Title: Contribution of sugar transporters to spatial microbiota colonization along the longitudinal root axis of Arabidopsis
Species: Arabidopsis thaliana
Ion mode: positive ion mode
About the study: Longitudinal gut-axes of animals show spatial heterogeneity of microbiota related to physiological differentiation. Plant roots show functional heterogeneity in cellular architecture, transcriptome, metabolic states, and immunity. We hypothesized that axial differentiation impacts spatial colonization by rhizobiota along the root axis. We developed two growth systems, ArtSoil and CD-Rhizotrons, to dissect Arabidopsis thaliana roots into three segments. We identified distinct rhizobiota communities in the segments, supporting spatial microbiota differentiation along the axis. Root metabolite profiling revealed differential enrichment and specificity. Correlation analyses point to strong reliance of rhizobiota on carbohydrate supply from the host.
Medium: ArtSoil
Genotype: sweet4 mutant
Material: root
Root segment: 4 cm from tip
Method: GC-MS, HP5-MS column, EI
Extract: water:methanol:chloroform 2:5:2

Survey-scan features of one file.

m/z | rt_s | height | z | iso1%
172.0 | 675 | 2.9e3 | - | -
132.0 | 675 | 2.9e3 | - | -
245.0 | 675 | 2.6e3 | - | -
244.0 | 675 | 2.4e3 | - | -
191.0 | 675 | 1.9e3 | - | -
205.0 | 675 | 1.7e3 | - | -
144.0 | 675 | 1.6e3 | - | -
306.1 | 675 | 7.0e3 | 1 | 29
142.0 | 675 | 3.7e3 | - | -
190.1 | 675 | 2.6e3 | - | -
135.0 | 676 | 1.6e3 | - | -
107.5 | 676 | 1.8e3 | - | -
121.5 | 676 | 7.2e3 | - | -
72.1 | 676 | 5.3e3 | - | -
214.0 | 676 | 3.5e3 | - | -
228.1 | 676 | 2.8e3 | - | -
93.6 | 676 | 2.4e3 | - | -
140.0 | 676 | 5.9e3 | - | -
154.0 | 676 | 3.7e3 | - | -
129.0 | 676 | 3.1e3 | - | -
273.0 | 676 | 2.4e3 | 1 | 30
112.0 | 676 | 2.4e3 | - | -
86.0 | 676 | 2.6e3 | - | -
96.1 | 676 | 2.2e3 | - | -
141.0 | 676 | 1.9e3 | - | -
150.0 | 676 | 1.7e3 | - | -
238.0 | 676 | 1.5e3 | - | -
85.0 | 677 | 4.1e3 | - | -
237.1 | 677 | 3.4e3 | - | -
61.0 | 677 | 2.8e3 | - | -
283.1 | 677 | 2.6e3 | 1 | 30
170.0 | 677 | 1.7e3 | - | -
222.0 | 677 | 1.5e3 | - | -
94.0 | 677 | 1.4e3 | - | -
186.0 | 677 | 5.5e3 | 1 | 23
146.1 | 677 | 4.2e3 | - | -
248.1 | 677 | 1.9e3 | - | -
173.1 | 677 | 1.8e3 | - | -
145.0 | 677 | 1.4e3 | - | -
276.1 | 677 | 5.6e3 | 1 | 29
201.0 | 677 | 1.5e3 | - | -
224.0 | 677 | 2.0e3 | - | -
198.0 | 677 | 1.9e3 | - | -
297.1 | 677 | 2.3e3 | 1 | 28
142.0 | 679 | 3.1e3 | - | -
232.1 | 679 | 2.6e3 | - | -
221.0 | 679 | 1.8e3 | - | -
145.0 | 679 | 1.5e3 | - | -
86.0 | 680 | 5.8e3 | - | -
306.1 | 680 | 4.0e3 | 1 | 27
100.0 | 680 | 4.0e3 | - | -
143.0 | 680 | 3.8e3 | - | -
247.0 | 680 | 1.8e3 | - | -
144.1 | 680 | 1.8e3 | - | -
214.0 | 680 | 1.3e3 | - | -
216.1 | 680 | 4.7e3 | - | -
246.1 | 680 | 4.2e3 | - | -
172.0 | 680 | 3.1e3 | - | -
305.1 | 680 | 8.6e3 | - | -
71.1 | 680 | 3.8e3 | - | -
258.0 | 682 | 2.9e3 | 1 | 28
299.0 | 682 | 2.0e3 | 1 | 25
144.0 | 683 | 3.7e3 | - | -
252.0 | 683 | 1.4e3 | - | -
110.0 | 683 | 2.0e3 | - | -
145.0 | 683 | 1.8e3 | - | -
87.0 | 683 | 3.0e3 | - | -
257.1 | 683 | 1.8e3 | - | -
125.0 | 683 | 1.4e3 | - | -
115.1 | 683 | 1.1e4 | - | -
143.0 | 683 | 1.0e4 | - | -
139.1 | 683 | 9.8e3 | 1 | 16
109.1 | 683 | 8.0e3 | - | -
216.1 | 683 | 7.3e3 | - | -
217.1 | 683 | 4.7e3 | 1 | 24
96.1 | 683 | 3.8e3 | - | -
95.0 | 683 | 3.6e3 | - | -
116.1 | 683 | 3.4e3 | - | -
201.1 | 683 | 3.4e3 | 1 | 23
185.0 | 683 | 2.1e3 | - | -
121.0 | 683 | 1.9e3 | - | -
228.1 | 683 | 1.7e3 | - | -
89.0 | 683 | 1.6e3 | - | -
132.0 | 684 | 6.9e3 | - | -
215.1 | 684 | 4.6e3 | - | -
129.1 | 684 | 3.0e3 | - | -
82.0 | 684 | 1.5e3 | - | -
100.0 | 684 | 2.6e3 | - | -
172.0 | 684 | 1.5e3 | - | -
199.0 | 684 | 1.6e3 | - | -
314.1 | 684 | 1.1e4 | 1 | 30
171.0 | 684 | 4.4e3 | - | -
206.0 | 685 | 1.7e3 | - | -
66.0 | 686 | 7.2e3 | - | -
205.0 | 687 | 2.4e3 | - | -
81.1 | 687 | 2.0e3 | - | -
179.0 | 687 | 1.9e3 | - | -
207.0 | 687 | 6.5e3 | 1 | 21
135.0 | 687 | 1.7e3 | - | -
233.0 | 687 | 1.7e3 | - | -
